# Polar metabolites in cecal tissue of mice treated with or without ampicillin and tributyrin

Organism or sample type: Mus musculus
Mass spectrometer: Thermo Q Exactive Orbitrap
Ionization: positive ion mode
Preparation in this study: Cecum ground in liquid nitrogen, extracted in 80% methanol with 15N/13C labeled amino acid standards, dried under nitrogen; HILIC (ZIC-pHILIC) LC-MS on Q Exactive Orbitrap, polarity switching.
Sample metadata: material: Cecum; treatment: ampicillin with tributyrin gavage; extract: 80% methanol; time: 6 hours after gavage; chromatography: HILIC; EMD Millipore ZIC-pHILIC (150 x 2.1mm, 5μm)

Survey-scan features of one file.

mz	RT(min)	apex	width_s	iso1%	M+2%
845.531	1.90	3.0e5	15	54	-
630.553	1.90	3.0e5	15	-	-
756.555	1.90	2.8e5	11	-	-
735.531	1.90	2.7e5	9	-	-
724.527	1.90	2.7e5	9	-	-
587.539	1.90	2.6e5	11	-	-
689.546	1.90	2.6e5	9	-	-
613.556	1.90	2.4e5	11	-	-
446.275	1.90	2.4e5	9	-	-
739.562	1.90	2.4e5	13	55	-
548.475	1.90	2.2e5	13	-	-
841.500	1.90	2.2e5	11	47	-
493.271	1.90	2.2e5	11	49	-
799.604	1.90	2.0e5	13	-	-
714.551	1.90	2.0e5	7	-	-
612.543	1.90	1.8e5	9	-	-
756.588	1.90	1.7e5	11	59	-
817.500	1.90	1.7e5	9	-	-
614.558	1.90	1.7e5	5	-	-
589.555	1.90	1.6e5	11	41	-
512.278	1.90	1.4e5	5	-	-
738.508	1.90	1.4e5	7	-	-
695.502	1.90	1.3e5	9	-	-
850.623	1.90	1.3e5	9	-	-
828.524	1.90	1.2e5	7	-	-
587.504	1.90	1.2e5	9	-	-
823.489	1.90	1.2e5	9	-	-
471.287	1.90	1.1e5	9	-	-
613.518	1.90	1.1e5	7	-	-
737.511	1.90	9.5e4	7	-	-
463.282	1.90	9.0e4	7	-	-
775.602	1.90	8.7e4	7	-	-
664.490	1.90	8.0e4	7	-	-
707.500	1.90	7.8e4	7	-	-
812.542	1.93	8.0e5	15	46	-
810.526	1.93	4.8e5	9	51	-
706.539	1.93	4.1e5	18	46	-
561.524	1.93	3.8e5	15	-	-
585.524	1.93	3.7e5	15	34	-
713.546	1.93	2.3e5	13	-	-
793.502	1.93	2.1e5	11	-	-
521.266	1.93	2.0e5	11	-	-
798.532	1.93	1.8e5	7	-	-
756.632	1.93	1.8e5	5	-	-
865.500	1.93	1.2e5	9	-	-
822.599	1.93	1.0e5	9	-	-
535.508	1.93	8.3e4	7	-	-
361.274	1.95	4.9e5	14	27	-
387.289	1.95	4.5e5	13	30	-
363.289	1.95	2.2e5	14	23	-
311.258	1.95	1.9e5	18	20	-
359.258	1.95	1.7e5	14	28	-
335.258	1.95	1.5e5	16	23	-
389.305	1.95	1.4e5	13	26	-
802.508	1.96	7.8e5	14	-	-
790.561	1.96	7.4e5	14	-	-
788.544	1.96	6.4e5	14	49	-
649.521	1.96	6.0e5	16	-	-
563.503	1.96	5.3e5	14	32	-
783.495	1.96	4.2e5	15	-	-
589.518	1.96	4.1e5	14	-	-
771.518	1.96	4.0e5	13	-	-
795.517	1.96	3.9e5	16	46	-
785.510	1.96	3.8e5	13	53	-
773.533	1.96	3.6e5	11	70	-
460.294	1.96	3.0e5	13	-	-
827.521	1.96	3.0e5	13	-	-
816.574	1.96	2.9e5	9	-	-
792.577	1.99	9.0e5	9	38	-
747.518	1.99	4.0e5	11	-	-
780.634	1.99	3.7e5	9	53	-
806.649	1.99	2.8e5	13	-	-
859.530	1.99	2.6e5	11	-	-
607.556	1.99	2.1e5	11	-	-
571.472	1.99	1.8e5	9	-	-
119.085	2.01	1.9e5	5	-	-
597.487	2.02	9.7e5	18	-	-
684.202	2.02	6.6e5	12	65	-
561.488	2.02	3.6e5	14	-	-
135.080	2.04	1.4e5	7	-	-
550.491	2.05	9.7e5	18	-	-
828.650	2.05	8.7e5	11	-	-
654.566	2.05	8.7e5	12	48	-
629.551	2.05	8.7e5	18	-	-
678.331	2.05	8.1e5	12	42	-
742.634	2.05	8.1e5	12	64	-
536.165	2.05	7.2e5	11	131	-
547.472	2.05	6.9e5	16	-	-
648.520	2.05	6.7e5	11	-	-
574.491	2.05	6.4e5	16	-	-
593.441	2.05	5.9e5	9	-	-
702.565	2.05	5.1e5	11	-	-
795.624	2.05	5.0e5	7	-	-
591.533	2.05	4.8e5	13	-	-
832.240	2.05	4.7e5	9	76	69
827.639	2.05	4.6e5	11	-	-
593.514	2.05	4.3e5	11	-	-
627.462	2.05	4.3e5	7	-	-
851.712	2.05	3.6e5	12	79	-
738.618	2.05	3.6e5	5	-	-
149.023	2.07	6.1e5	12	9	-
277.180	2.07	4.5e5	12	15	-
429.373	2.07	4.2e5	11	35	-
259.169	2.07	2.5e5	12	16	-
227.128	2.07	1.8e5	14	-	-
197.081	2.07	1.8e5	12	-	-
371.316	2.07	1.6e5	12	-	-
120.088	2.07	1.2e5	5	-	-
279.159	2.07	1.2e5	12	-	-
367.336	2.07	9.9e4	7	-	-
433.284	2.07	9.8e4	7	-	-
221.117	2.07	9.2e4	14	-	-
423.287	2.07	8.7e4	9	-	-
628.550	2.08	1.0e6	7	-	-
491.373	2.08	9.6e5	11	-	-
626.535	2.08	9.6e5	11	-	-
493.389	2.08	9.6e5	11	-	-
812.654	2.08	9.5e5	14	73	-
445.271	2.08	9.3e5	22	-	-
653.441	2.08	9.0e5	11	-	-
467.373	2.08	8.7e5	12	-	-
581.242	2.08	7.7e5	9	-	-
624.520	2.08	7.5e5	11	-	-
528.426	2.08	7.3e5	11	-	-
598.488	2.08	7.3e5	18	-	-
518.493	2.08	7.2e5	7	-	-
564.447	2.08	7.0e5	12	43	-
548.503	2.08	6.7e5	9	-	-
645.545	2.08	6.6e5	11	-	-
587.467	2.08	6.3e5	12	-	-
502.410	2.08	6.1e5	11	-	-
664.513	2.08	6.0e5	12	-	-
490.425	2.08	6.0e5	12	-	-
614.407	2.08	5.9e5	9	-	-
533.419	2.08	5.7e5	9	-	-
713.608	2.08	5.4e5	9	-	-
526.410	2.08	5.4e5	11	-	-
628.498	2.08	5.4e5	14	-	-
645.471	2.08	5.4e5	9	-	-
520.421	2.08	5.3e5	9	-	-
680.509	2.08	5.2e5	11	-	-
570.457	2.08	5.1e5	14	-	-
648.466	2.08	5.0e5	12	-	-
518.406	2.08	5.0e5	9	-	-
708.611	2.08	5.0e5	11	-	-
867.706	2.08	4.8e5	9	62	-
676.552	2.08	4.6e5	11	-	-
647.458	2.08	4.6e5	7	-	-
696.575	2.08	4.5e5	11	-	-
647.487	2.08	4.4e5	11	-	-
853.728	2.08	4.0e5	11	-	-
445.368	2.08	4.0e5	9	-	-
686.358	2.08	4.0e5	11	-	-
554.462	2.08	4.0e5	14	-	-
669.332	2.08	3.8e5	11	-	-
582.509	2.08	3.7e5	7	-	-
510.436	2.08	3.5e5	9	-	-
439.282	2.08	3.5e5	9	-	-
656.580	2.08	3.3e5	7	-	-
438.379	2.08	2.9e5	10	-	-
565.248	2.08	2.8e5	9	-	-
563.467	2.08	2.6e5	9	-	-
244.191	2.10	9.4e5	10	14	-
313.274	2.10	5.1e5	14	20	-
209.154	2.10	4.8e5	9	11	-
399.251	2.10	3.7e5	12	22	-
208.170	2.10	3.2e5	9	12	-
341.305	2.10	2.7e5	11	19	-
421.271	2.10	2.6e5	7	20	-
352.321	2.10	2.2e5	12	30	-
430.389	2.10	1.9e5	11	26	-
198.185	2.10	1.9e5	10	-	-
173.132	2.10	1.8e5	9	-	-
385.346	2.10	1.5e5	7	-	-
81.070	2.10	1.5e5	12	-	-
383.331	2.10	1.5e5	7	30	-
354.336	2.10	1.5e5	12	32	-
307.263	2.10	1.4e5	12	-	-
191.143	2.10	1.4e5	12	-	-
336.311	2.10	1.2e5	14	28	-
401.341	2.10	1.2e5	9	-	-
424.364	2.10	1.1e5	12	38	-
209.177	2.10	1.1e5	12	-	-
380.337	2.10	1.1e5	14	-	-
163.148	2.10	9.7e4	12	-	-
123.117	2.10	9.5e4	46	-	-
433.352	2.10	9.1e4	12	-	-
263.128	2.10	8.7e4	16	-	-
350.327	2.10	8.6e4	12	-	-
269.081	2.10	8.2e4	7	-	-
526.431	2.11	8.5e5	12	-	-
465.298	2.11	8.0e5	9	-	-
482.405	2.11	7.7e5	12	-	-
588.393	2.11	7.3e5	9	-	-
463.281	2.11	7.2e5	9	-	-
628.183	2.11	6.9e5	7	-	-
826.634	2.11	6.5e5	16	-	-
584.472	2.11	6.2e5	14	-	-
468.390	2.11	6.2e5	16	-	-
512.415	2.11	5.9e5	16	-	-
560.416	2.11	5.7e5	11	-	-
618.416	2.11	5.6e5	7	-	-
496.421	2.11	5.2e5	12	-	-
690.457	2.11	5.1e5	9	-	-
516.390	2.11	5.0e5	11	-	-
544.420	2.11	4.7e5	9	-	-
507.404	2.11	4.7e5	12	-	-
447.169	2.11	4.6e5	12	-	-
604.442	2.11	4.1e5	11	-	-
600.468	2.11	4.0e5	10	-	-
473.399	2.11	3.9e5	9	-	-
507.368	2.11	2.9e5	9	-	-
313.143	2.13	1.0e6	12	23	-
376.342	2.13	6.2e5	10	24	-
330.246	2.13	5.3e5	7	21	-
414.321	2.13	4.8e5	12	31	-
359.316	2.13	4.6e5	10	27	-
397.201	2.13	3.7e5	14	-	-
91.054	2.13	3.3e5	14	-	-
405.321	2.13	3.1e5	12	22	-
370.295	2.13	3.0e5	14	-	-
358.278	2.13	2.9e5	9	27	-
356.262	2.13	2.9e5	9	-	-
323.258	2.13	2.8e5	14	21	-
72.970	2.13	2.7e5	9	-	-
107.085	2.13	2.2e5	14	-	-
358.294	2.13	2.1e5	12	-	-
415.341	2.13	1.9e5	10	-	-
400.305	2.13	1.5e5	14	-	-
57.069	2.13	1.3e5	14	-	-
388.342	2.13	1.3e5	11	-	-
310.310	2.13	1.2e5	10	-	-
309.242	2.13	1.1e5	16	-	-
427.357	2.13	1.0e5	10	-	-
129.054	2.13	8.8e4	12	-	-
343.154	2.13	8.4e4	10	-	-
57.070	2.13	8.4e4	12	-	-
415.357	2.13	7.9e4	9	-	-
488.358	2.14	9.8e5	14	49	-
770.501	2.14	8.6e5	9	45	-
540.446	2.14	6.8e5	12	-	-
751.512	2.14	6.8e5	9	-	-
779.576	2.14	6.6e5	23	-	-
556.441	2.14	5.3e5	12	-	-
504.426	2.14	5.0e5	9	-	-
773.530	2.14	4.5e5	14	-	-
728.585	2.14	4.5e5	9	-	-
672.525	2.14	4.3e5	9	-	-
542.207	2.14	4.2e5	11	-	-
524.361	2.14	2.9e5	9	-	-
331.284	2.16	9.1e5	14	22	-
348.311	2.16	7.2e5	12	21	-
387.310	2.16	5.3e5	12	21	-
351.253	2.16	3.8e5	16	22	-
295.118	2.16	3.2e5	12	17	-
336.326	2.16	2.2e5	14	32	-
299.149	2.16	2.0e5	12	-	-
205.086	2.16	1.4e5	14	-	-
394.353	2.16	1.2e5	14	-	-
398.241	2.16	1.0e5	7	-	-
165.076	2.16	9.3e4	12	-	-
392.338	2.16	9.0e4	16	-	-
344.280	2.16	8.5e4	14	-	-
147.065	2.16	8.3e4	12	-	-
305.247	2.16	7.9e4	12	-	-
856.583	2.17	9.9e5	18	-	-
846.441	2.17	9.4e5	9	-	-
863.634	2.17	8.1e5	16	-	-
444.332	2.17	7.2e5	12	-	-
798.633	2.17	5.8e5	23	-	-
865.650	2.17	5.1e5	9	-	-
866.661	2.17	4.8e5	7	-	-
824.650	2.17	4.0e5	16	-	-
357.300	2.19	5.4e5	12	20	-
369.263	2.19	4.9e5	16	29	-
375.311	2.19	4.3e5	14	22	-
362.290	2.19	3.4e5	14	-	-
327.253	2.19	3.1e5	16	22	-
296.258	2.19	9.4e4	32	-	-
398.205	2.19	8.7e4	14	-	-
772.528	2.20	7.4e5	14	-	-
504.379	2.20	2.6e5	9	-	-
387.193	2.22	6.1e5	16	23	-
404.301	2.22	4.2e5	18	21	-
404.220	2.22	2.4e5	14	20	-
242.186	2.22	1.9e5	14	-	-
345.264	2.22	1.6e5	16	21	-
371.280	2.22	1.1e5	18	-	-
388.305	2.22	1.0e5	14	-	-
316.285	2.22	1.0e5	18	-	-
793.556	2.22	8.3e5	28	-	-
299.258	2.25	1.7e5	16	25	-
329.269	2.25	1.2e5	18	-	-
798.597	2.25	9.2e5	25	-	-
864.645	2.25	8.1e5	18	-	-
841.646	2.25	4.5e5	11	-	-
777.561	2.28	8.6e5	16	-	-
820.583	2.28	6.9e5	23	-	-
746.511	2.28	6.6e5	12	-	-
730.571	2.28	6.6e5	18	-	-
857.587	2.28	5.2e5	12	-	-
184.073	2.31	2.9e5	34	-	-
191.164	2.31	1.9e5	14	13	-
316.212	2.31	1.3e5	18	-	-
738.506	2.31	7.6e5	21	-	-
824.613	2.31	5.6e5	18	-	-
714.542	2.31	3.9e5	16	-	-
239.128	2.34	7.1e5	14	14	-
163.075	2.34	4.5e5	16	11	-
280.175	2.34	1.4e5	18	-	-
228.171	2.34	1.4e5	16	-	-
271.227	2.34	1.2e5	11	-	-
269.175	2.34	1.2e5	41	-	-
263.149	2.34	8.7e4	18	-	-
800.614	2.34	7.8e5	23	-	-
754.571	2.34	7.7e5	34	-	-
738.541	2.34	6.5e5	27	-	-
731.573	2.34	2.2e5	11	-	-
219.123	2.37	2.2e5	13	-	-
207.159	2.37	1.4e5	14	-	-
274.165	2.37	1.0e5	16	-	-
320.207	2.37	7.8e4	21	-	-
717.560	2.37	6.2e5	25	-	-
163.133	2.40	9.8e5	13	9	-
279.232	2.40	3.9e5	18	18	-
113.060	2.40	3.4e5	18	-	-
198.160	2.40	2.2e5	14	-	-
236.149	2.40	1.7e5	13	-	-
274.084	2.40	1.3e5	14	-	-
214.155	2.40	1.1e5	13	-	-
180.159	2.40	9.8e4	13	-	-
211.169	2.40	9.0e4	20	-	-
728.522	2.40	9.7e5	18	-	-
251.185	2.43	2.9e5	14	13	-
215.175	2.43	1.9e5	18	-	-
144.102	2.43	1.7e5	20	-	-
105.033	2.43	7.9e4	18	-	-
728.556	2.43	9.0e5	32	62	-
802.593	2.43	6.1e5	20	55	-
678.506	2.43	6.0e5	14	-	-
772.548	2.43	4.8e5	18	-	-
739.510	2.43	3.4e5	16	-	-
674.510	2.43	3.2e5	16	-	-
539.276	2.43	2.7e5	11	-	-
184.144	2.46	3.7e5	13	11	-
211.096	2.46	3.7e5	13	-	-
149.060	2.46	2.7e5	13	-	-
284.207	2.46	2.0e5	14	-	-
240.180	2.46	1.6e5	13	-	-
191.128	2.46	1.5e5	13	-	-
168.149	2.46	1.1e5	13	-	-
151.112	2.46	9.3e4	32	-	-
298.186	2.46	8.8e4	16	-	-
774.564	2.46	8.7e5	13	-	-
720.551	2.46	5.8e5	23	-	-
736.574	2.46	5.6e5	23	-	-
490.321	2.46	2.1e5	13	-	-
123.080	2.49	8.7e5	16	9	-
97.065	2.49	6.1e5	18	6	-
115.075	2.49	5.4e5	16	7	-
214.180	2.49	4.4e5	14	12	-
201.160	2.49	3.9e5	16	10	-
290.160	2.49	3.5e5	11	15	-
101.060	2.49	3.4e5	18	-	-
141.091	2.49	3.2e5	22	-	-
155.107	2.49	3.2e5	27	10	-
180.102	2.49	2.8e5	13	-	-
232.191	2.49	2.7e5	13	-	-
277.216	2.49	2.6e5	21	20	-
229.143	2.49	2.6e5	16	-	-
181.122	2.49	2.6e5	16	-	-
246.152	2.49	2.6e5	9	26	17
169.086	2.49	2.6e5	16	-	-
99.044	2.49	2.4e5	18	-	-
179.128	2.49	2.3e5	11	-	-
109.101	2.49	2.3e5	29	-	-
95.085	2.49	2.3e5	29	-	-
223.154	2.49	2.2e5	18	-	-
195.138	2.49	2.2e5	16	-	-
270.191	2.49	2.2e5	20	-	-
215.128	2.49	2.1e5	14	-	-
121.101	2.49	2.1e5	18	-	-
226.165	2.49	2.0e5	11	-	-
220.133	2.49	1.8e5	13	-	-
171.102	2.49	1.8e5	27	-	-
111.080	2.49	1.7e5	27	-	-
324.202	2.49	1.6e5	13	-	-
137.096	2.49	1.6e5	18	-	-
227.128	2.49	1.6e5	18	-	-
292.175	2.49	1.6e5	22	-	-
267.159	2.49	1.4e5	20	-	-
213.148	2.49	1.4e5	27	-	-
165.091	2.49	1.4e5	27	-	-
262.165	2.49	1.4e5	14	-	-
285.170	2.49	1.4e5	16	-	-
211.133	2.49	1.4e5	29	-	-
173.117	2.49	1.4e5	20	-	-
197.117	2.49	1.3e5	16	-	-
218.139	2.49	1.3e5	14	-	-
280.139	2.49	1.2e5	11	-	-
